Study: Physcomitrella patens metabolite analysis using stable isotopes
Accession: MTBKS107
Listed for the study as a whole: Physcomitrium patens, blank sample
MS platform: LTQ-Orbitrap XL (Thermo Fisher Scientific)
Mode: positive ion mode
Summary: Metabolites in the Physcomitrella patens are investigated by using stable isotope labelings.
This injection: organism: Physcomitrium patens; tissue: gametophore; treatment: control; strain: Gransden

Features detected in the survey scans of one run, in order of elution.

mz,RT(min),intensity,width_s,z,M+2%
344.134,6.91,8.0e5,8,1,-
180.127,6.91,7.9e5,6,-,-
694.204,6.91,7.8e5,11,-,-
146.092,6.91,7.0e5,6,-,-
430.192,6.91,7.0e5,8,-,-
189.123,6.91,6.4e5,12,-,-
297.192,6.91,6.3e5,6,-,-
501.145,6.91,6.2e5,11,1,-
256.085,6.91,6.2e5,8,-,-
384.150,6.91,5.7e5,8,-,-
174.076,6.91,5.3e5,6,-,-
348.070,6.91,5.2e5,8,-,-
203.139,6.91,5.2e5,6,-,-
148.060,6.91,5.0e5,13,-,-
794.256,6.91,4.8e5,6,1,-
178.043,6.91,4.8e5,13,1,-
682.220,6.91,4.8e5,6,1,-
224.095,6.91,4.3e5,6,-,-
263.087,6.91,4.2e5,11,-,-
171.131,6.91,4.2e5,6,-,-
346.124,6.91,4.2e5,8,-,-
207.005,6.91,3.9e5,10,-,-
141.018,6.91,3.9e5,11,-,-
615.188,6.91,3.8e5,6,-,-
201.052,6.91,3.8e5,6,-,-
359.248,6.91,3.5e5,8,-,-
130.086,6.91,3.4e5,8,-,-
367.117,6.91,3.2e5,8,-,-
330.139,6.91,3.2e5,38,-,-
218.102,6.91,3.0e5,8,-,-
382.134,6.91,2.9e5,11,-,-
399.125,6.91,2.9e5,13,-,-
220.118,6.91,2.8e5,8,-,-
307.083,6.91,2.8e5,17,-,-
219.134,6.91,2.5e5,9,-,-
205.082,6.91,2.5e5,15,-,-
386.148,6.91,2.4e5,8,-,-
290.135,6.91,2.3e5,8,-,-
275.070,6.91,2.3e5,9,-,-
664.117,6.91,2.2e5,11,-,-
